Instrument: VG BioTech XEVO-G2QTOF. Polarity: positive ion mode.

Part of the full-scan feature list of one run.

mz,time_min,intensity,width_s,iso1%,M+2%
141.959,10.24,3.4e2,1,-,-
400.122,10.25,3.0e2,1,-,-
156.992,10.25,2.7e2,1,-,-
186.957,10.25,3.6e2,5,-,-
298.074,10.25,5.2e2,3,-,-
282.174,10.25,2.7e2,1,-,-
130.051,10.26,2.6e2,1,-,-
143.958,10.26,3.4e2,0,-,-
140.994,10.26,3.6e2,2,-,-
154.968,10.27,3.0e2,1,-,-
149.988,10.27,3.3e2,2,19,-
112.518,10.28,6.4e2,3,-,-
131.537,10.28,3.6e2,1,-,-
186.956,10.28,3.9e2,3,-,-
284.913,10.29,2.8e2,1,-,-
141.960,10.29,3.0e2,2,-,-
182.987,10.29,4.1e2,1,-,-
110.521,10.29,3.2e2,1,-,-
154.992,10.30,3.4e2,2,-,-
195.995,10.30,6.0e2,2,-,-
182.984,10.30,3.8e2,3,-,-
156.991,10.31,3.3e2,1,-,-
149.984,10.31,3.1e2,0,-,-
131.531,10.31,3.6e2,1,-,-
205.196,10.32,3.8e2,2,-,-
182.986,10.32,4.7e2,2,-,-
112.518,10.32,4.5e2,2,-,-
154.969,10.33,4.1e2,1,-,-
126.973,10.33,2.7e2,1,-,-
141.984,10.33,3.3e2,1,-,-
100.509,10.33,3.1e2,1,-,-
154.989,10.33,3.1e2,2,-,-
110.521,10.33,3.1e2,1,-,-
158.003,10.34,2.7e2,1,-,-
100.509,10.34,3.1e2,1,-,-
126.971,10.34,2.9e2,0,-,-
171.150,10.35,2.9e2,1,-,-
154.968,10.36,3.6e2,2,-,-
140.995,10.36,4.0e2,6,-,-
149.988,10.37,2.9e2,1,-,-
150.028,10.37,2.9e2,1,-,-
317.111,10.37,3.2e2,1,-,-
114.017,10.37,2.7e2,1,-,-
301.143,10.37,3.1e2,1,-,-
167.998,10.37,2.9e2,3,-,-
110.521,10.40,3.0e2,1,-,-
301.141,10.40,2.6e2,2,-,-
182.985,10.41,5.0e2,4,-,-
171.148,10.41,2.9e2,1,-,-
154.968,10.41,4.0e2,1,-,-
154.991,10.41,3.0e2,3,-,-
182.988,10.41,4.0e2,1,-,-
140.996,10.42,4.6e2,1,-,-
276.053,10.42,4.4e2,2,-,-
178.989,10.42,2.8e2,1,-,-
186.956,10.42,4.1e2,2,-,-
126.972,10.42,3.0e2,1,-,-
142.987,10.42,2.7e2,1,-,-
132.530,10.43,3.0e2,1,-,-
182.989,10.43,4.1e2,1,-,-
100.511,10.43,3.1e2,1,-,-
301.145,10.44,3.4e2,1,-,-
113.018,10.44,6.2e2,3,-,-
284.913,10.44,2.9e2,1,-,-
154.967,10.45,3.3e2,2,-,-
126.972,10.45,3.3e2,1,-,-
141.959,10.45,3.3e2,5,-,-
137.965,10.45,3.1e2,3,-,-
139.990,10.46,6.1e2,1,-,-
182.986,10.46,4.1e2,3,-,-
142.991,10.46,2.6e2,1,-,-
114.016,10.46,4.5e2,1,-,-
141.985,10.46,2.7e2,2,-,-
131.534,10.47,3.8e2,1,-,-
156.991,10.47,3.6e2,0,-,-
143.960,10.48,2.9e2,1,-,-
168.001,10.48,3.0e2,1,-,-
186.958,10.48,4.5e2,3,-,-
154.968,10.48,4.4e2,1,-,-
143.959,10.49,4.5e2,1,-,-
171.150,10.49,2.9e2,2,-,-
141.985,10.50,3.6e2,1,-,-
186.985,10.50,5.5e2,1,-,-
178.991,10.50,2.8e2,2,-,-
110.522,10.51,2.9e2,1,-,-
141.959,10.51,3.1e2,1,-,-
149.990,10.51,4.5e2,1,-,-
100.511,10.51,3.9e2,2,-,-
113.019,10.52,5.3e2,1,-,-
201.977,10.52,3.3e2,1,-,-
202.996,10.52,2.8e2,1,-,-
178.988,10.52,2.7e2,2,-,-
110.523,10.52,2.8e2,1,-,-
183.964,10.52,2.7e2,1,-,-
167.998,10.52,2.6e2,3,-,-
186.957,10.53,4.4e2,1,-,-
171.148,10.53,3.0e2,1,-,-
131.533,10.53,5.0e2,1,-,-
141.984,10.53,4.0e2,5,-,-
126.972,10.53,3.3e2,5,-,-
143.960,10.53,3.0e2,1,-,-
140.999,10.54,3.3e2,1,-,-
154.967,10.54,5.2e2,3,-,-
112.520,10.55,4.8e2,2,-,-
143.957,10.55,3.0e2,1,-,-
114.016,10.55,3.2e2,1,-,-
182.985,10.56,4.7e2,3,-,-
158.959,10.56,4.8e2,1,-,-
149.988,10.56,3.3e2,2,-,-
113.015,10.57,4.7e2,1,-,-
143.963,10.57,3.4e2,1,-,-
137.965,10.57,3.0e2,2,-,-
100.510,10.57,3.3e2,1,-,-
156.991,10.58,4.4e2,1,-,-
186.958,10.58,2.7e2,3,-,-
141.961,10.59,3.0e2,1,-,-
154.967,10.59,4.9e2,1,-,-
100.511,10.60,3.1e2,1,-,-
140.996,10.60,4.5e2,2,-,-
178.994,10.61,2.7e2,1,-,-
186.977,10.62,3.6e2,1,-,-
186.984,10.62,5.9e2,1,12,-
143.959,10.62,3.3e2,1,-,-
154.970,10.62,4.0e2,2,-,-
112.521,10.62,5.7e2,1,-,-
224.992,10.62,3.1e2,2,-,-
141.958,10.63,2.7e2,1,-,-
149.023,10.64,3.9e2,2,-,-
154.967,10.64,4.7e2,3,-,-
108.023,10.65,2.9e2,1,-,-
126.970,10.65,2.6e2,1,-,-
144.981,10.65,2.6e2,1,-,-
141.984,10.65,5.4e2,2,-,-
201.977,10.65,2.7e2,2,-,-
131.534,10.65,5.1e2,1,-,-
112.515,10.65,3.1e2,1,-,-
110.520,10.65,2.8e2,1,-,-
100.508,10.66,2.6e2,1,-,-
140.996,10.66,5.0e2,5,-,-
182.984,10.66,4.2e2,4,-,-
132.529,10.66,3.0e2,1,-,-
143.960,10.67,2.7e2,3,-,-
149.988,10.67,3.8e2,3,-,-
149.026,10.68,3.2e2,1,-,-
158.961,10.68,4.0e2,5,-,-
186.955,10.69,3.2e2,2,-,-
111.518,10.70,5.6e2,1,-,-
195.993,10.70,6.4e2,3,-,-
141.983,10.70,3.0e2,2,-,-
186.958,10.71,4.0e2,1,-,-
141.959,10.71,2.8e2,2,-,-
154.967,10.71,4.4e2,3,-,-
126.974,10.71,2.7e2,1,-,-
158.964,10.72,3.9e2,0,-,-
158.959,10.72,4.2e2,1,-,-
195.994,10.73,4.7e2,2,-,-
158.962,10.73,4.6e2,0,21,-
112.519,10.74,3.7e2,3,-,-
158.966,10.74,2.8e2,1,-,-
154.989,10.74,2.8e2,1,-,-
140.996,10.75,4.2e2,2,-,-
149.024,10.76,3.1e2,3,-,-
131.534,10.76,3.9e2,1,-,-
195.992,10.76,3.6e2,1,-,-
141.960,10.77,3.0e2,2,-,-
186.981,10.77,4.2e2,3,-,-
182.986,10.77,4.1e2,3,-,-
195.996,10.78,4.1e2,1,-,-
110.520,10.78,3.2e2,2,-,-
131.533,10.78,2.8e2,1,-,-
195.992,10.79,3.4e2,1,-,-
131.535,10.79,3.1e2,2,-,-
186.958,10.79,2.8e2,1,-,-
113.017,10.80,4.4e2,3,-,-
171.150,10.80,3.9e2,4,-,-
171.154,10.80,3.5e2,1,-,-
141.984,10.81,4.4e2,1,-,-
154.990,10.82,3.7e2,0,-,-
112.519,10.83,5.5e2,1,-,-
113.019,10.83,3.3e2,0,-,-
284.910,10.83,3.2e2,2,14,-
113.017,10.84,3.8e2,2,-,-
131.533,10.84,2.7e2,3,-,-
182.984,10.84,2.8e2,3,-,-
182.987,10.85,3.0e2,1,-,-
550.423,10.85,3.1e2,1,-,-
368.424,10.86,4.9e2,1,-,-
353.270,10.86,4.0e2,1,-,-
186.981,10.86,3.2e2,2,-,-
550.432,10.86,3.8e2,1,-,-
214.091,10.86,3.1e2,1,-,-
184.985,10.87,5.1e2,4,-,-
338.341,10.88,3.0e2,1,-,-
279.092,10.88,6.2e2,1,-,-
214.088,10.88,3.1e2,1,-,-
112.518,10.88,3.4e2,2,-,-
546.402,10.88,3.1e2,1,-,-
284.912,10.89,3.7e2,1,-,-
338.335,10.89,3.7e2,0,-,-
622.468,10.89,2.9e2,2,-,-
282.278,10.89,2.7e2,1,-,-
640.275,10.89,4.5e2,0,-,-
284.908,10.89,4.4e2,1,-,-
146.979,10.89,4.1e2,1,-,-
693.628,10.90,4.0e2,1,-,-
219.174,10.90,3.7e2,0,-,-
205.087,10.90,3.3e2,1,-,-
182.985,10.90,2.6e2,2,-,-
640.284,10.90,4.6e2,2,-,-
182.961,10.90,4.5e2,2,-,-
279.162,10.90,3.8e2,3,-,-
570.612,10.90,2.7e2,2,-,-
249.210,10.90,3.0e2,1,-,-
113.017,10.91,4.1e2,1,-,-
329.158,10.91,6.2e2,1,-,-
223.990,10.91,4.1e2,4,-,-
139.991,10.91,3.4e2,1,-,-
171.135,10.91,2.8e2,2,-,-
590.421,10.91,3.4e2,1,-,-
200.169,10.91,2.9e2,1,-,-
273.096,10.91,2.8e2,2,-,-
146.983,10.91,2.8e2,2,-,-
584.613,10.91,2.7e2,1,-,-
391.284,10.91,4.6e2,2,30,-
219.177,10.92,3.4e2,0,-,-
284.910,10.92,3.2e2,1,-,-
136.023,10.92,3.5e2,1,-,-
205.086,10.92,3.3e2,1,-,-
182.965,10.92,2.7e2,1,-,-
614.491,10.93,4.3e2,1,-,-
391.276,10.93,3.2e2,1,-,-
150.029,10.93,3.1e2,1,-,-
196.063,10.93,6.1e2,3,-,-
354.281,10.93,4.6e2,1,-,-
570.466,10.93,4.6e2,2,35,-
655.274,10.93,3.7e2,0,-,-
531.368,10.93,4.3e2,1,47,-
710.439,10.93,3.3e2,1,-,-
526.433,10.94,6.2e2,2,41,-
223.168,10.94,3.4e2,1,-,-
482.405,10.94,5.6e2,2,46,-
606.249,10.94,5.0e2,1,-,-
465.374,10.94,3.2e2,2,-,-
279.162,10.94,5.7e2,1,-,-
639.275,10.94,5.4e2,1,-,-
531.372,10.94,4.7e2,1,-,-
599.641,10.94,3.3e2,0,-,-
746.556,10.94,3.3e2,1,-,-
150.027,10.94,3.2e2,2,-,-
223.987,10.94,3.1e2,0,-,-
114.091,10.95,3.8e2,3,-,-
111.118,10.95,2.6e2,1,-,-
656.273,10.95,3.0e2,1,-,-
790.594,10.95,2.8e2,0,-,-
502.374,10.96,4.2e2,2,-,-
181.125,10.96,3.2e2,1,-,-
627.674,10.96,2.9e2,1,-,-
279.159,10.96,5.1e2,3,-,-
614.499,10.96,3.7e2,1,-,-
195.121,10.96,3.2e2,1,-,-
251.186,10.96,2.8e2,2,-,-
205.087,10.96,4.1e2,1,-,-
336.327,10.96,5.4e2,2,-,-
421.354,10.96,4.6e2,1,-,-
644.490,10.96,3.4e2,1,-,-
746.548,10.96,2.7e2,1,-,-
182.961,10.96,2.7e2,3,-,-
279.090,10.97,5.3e2,1,-,-
546.399,10.97,3.7e2,2,-,-
238.195,10.97,3.1e2,1,-,-
112.015,10.97,3.3e2,1,-,-
103.075,10.97,2.7e2,3,-,-
694.406,10.97,3.9e2,2,-,-
339.346,10.97,3.1e2,2,-,-
179.059,10.97,2.8e2,1,-,-
228.235,10.98,6.2e2,1,-,-
184.171,10.98,3.7e2,2,-,-
199.183,10.98,2.8e2,1,-,-
282.276,10.98,6.2e2,1,-,-
249.206,10.98,5.8e2,2,-,-
219.175,10.98,4.5e2,1,-,-
485.291,10.98,4.3e2,1,-,-
600.468,10.98,5.9e2,1,42,-
702.550,10.98,5.1e2,1,-,-
421.344,10.98,3.7e2,1,-,-
599.418,10.98,3.4e2,1,-,-
377.322,10.99,6.3e2,1,-,-
606.351,10.99,5.4e2,1,37,-
615.497,10.99,4.5e2,1,-,-
562.324,10.99,4.3e2,2,-,-
236.166,10.99,3.4e2,1,-,-
175.132,10.99,3.0e2,1,-,-
355.287,10.99,3.2e2,1,-,-
655.278,10.99,6.4e2,2,-,-
465.385,10.99,4.0e2,1,-,-
251.184,10.99,3.9e2,1,-,-
546.403,10.99,3.5e2,3,-,-
182.190,10.99,3.5e2,2,-,-
509.405,10.99,2.8e2,1,-,-
195.138,10.99,4.7e2,1,-,-
142.096,10.99,4.2e2,1,-,-
198.187,11.00,3.0e2,1,-,-
381.240,11.00,4.7e2,1,-,-
150.027,11.00,3.0e2,1,-,-
394.347,11.00,2.8e2,1,-,-
451.363,11.00,4.4e2,2,-,-
136.020,11.00,3.8e2,5,-,-
502.377,11.00,2.9e2,1,-,-
352.320,11.00,2.8e2,1,-,-
399.311,11.00,2.9e2,1,-,-
279.164,11.01,4.6e2,1,-,-
429.317,11.01,3.6e2,1,-,-
790.588,11.01,3.4e2,1,-,-
407.337,11.01,6.5e2,2,-,-
571.467,11.01,6.0e2,1,-,-
207.160,11.01,4.9e2,3,-,-
149.929,11.01,2.7e2,2,-,-
251.045,11.01,3.5e2,1,-,-
235.175,11.01,3.2e2,1,-,-
439.382,11.01,3.0e2,1,-,-
408.338,11.01,2.9e2,1,-,-
452.386,11.01,3.8e2,1,-,-
179.062,11.01,3.0e2,1,-,-
465.376,11.01,5.3e2,0,-,-
282.280,11.01,3.5e2,2,-,-
151.095,11.01,3.1e2,2,-,-
184.987,11.01,3.0e2,1,-,-
425.364,11.01,3.0e2,1,-,-
747.560,11.02,4.7e2,2,-,-
279.158,11.02,4.8e2,1,-,-
236.171,11.02,3.8e2,2,-,-
496.421,11.02,2.8e2,1,-,-
364.313,11.02,4.0e2,1,-,-
380.334,11.02,4.0e2,2,-,-
195.121,11.02,2.7e2,0,-,-
199.182,11.02,3.7e2,1,-,-
439.374,11.02,3.5e2,1,-,-
790.579,11.02,4.7e2,2,-,-
512.408,11.02,3.3e2,1,-,-
112.087,11.02,2.7e2,1,-,-
355.283,11.03,4.4e2,1,-,-
399.318,11.03,3.0e2,1,-,-
102.127,11.03,2.7e2,1,-,-
133.082,11.03,4.8e2,1,-,-
527.450,11.03,4.4e2,1,-,-
704.544,11.03,3.2e2,2,-,-
167.034,11.03,3.1e2,1,-,-
422.383,11.03,2.8e2,1,-,-
553.435,11.03,2.6e2,1,-,-
249.205,11.03,6.2e2,3,-,-
282.284,11.03,3.0e2,0,-,-
399.306,11.03,3.1e2,1,-,-
790.598,11.04,3.2e2,1,-,-
378.323,11.04,3.1e2,1,-,-
635.407,11.04,3.1e2,1,-,-
590.417,11.04,2.8e2,0,-,-
179.065,11.04,3.4e2,1,-,-
468.382,11.04,2.9e2,2,-,-
102.091,11.04,2.7e2,3,-,-
151.100,11.04,2.7e2,1,-,-
338.337,11.04,5.2e2,1,-,-
205.084,11.04,4.3e2,0,-,-
509.400,11.04,2.6e2,2,-,-
616.481,11.04,3.0e2,2,-,-
421.363,11.04,4.3e2,1,-,-
381.238,11.05,3.4e2,1,-,-
158.096,11.05,2.9e2,2,-,-
315.192,11.05,2.8e2,1,-,-
616.408,11.05,5.6e2,1,-,-
635.415,11.05,5.3e2,3,28,-
199.178,11.05,4.6e2,1,-,-
660.524,11.05,2.8e2,1,-,-
546.399,11.05,2.6e2,1,-,-
600.408,11.05,5.7e2,1,-,-
465.384,11.05,4.5e2,1,-,-
509.409,11.05,3.4e2,4,-,-
184.986,11.05,3.0e2,1,-,-
483.413,11.05,5.5e2,2,26,-
617.414,11.05,4.8e2,1,-,-
249.210,11.05,4.6e2,1,-,-
251.183,11.05,4.3e2,1,-,-
723.467,11.05,3.0e2,1,-,-
663.450,11.05,2.7e2,1,-,-
547.355,11.06,4.5e2,2,-,-
528.437,11.06,3.5e2,2,-,-
102.129,11.06,2.8e2,1,-,-
790.587,11.06,3.7e2,3,-,-
619.437,11.06,3.0e2,1,-,-
419.316,11.06,2.9e2,1,-,-
444.333,11.06,2.8e2,1,-,-
466.413,11.06,2.7e2,1,-,-
361.240,11.07,2.9e2,1,-,-
531.397,11.07,2.7e2,0,-,-
195.123,11.07,4.7e2,1,-,-
187.126,11.07,3.9e2,4,-,-
103.075,11.07,2.7e2,1,-,-
271.189,11.07,3.8e2,2,-,-
422.345,11.07,2.9e2,1,-,-
465.378,11.07,6.1e2,4,-,-
639.282,11.07,3.5e2,1,-,-
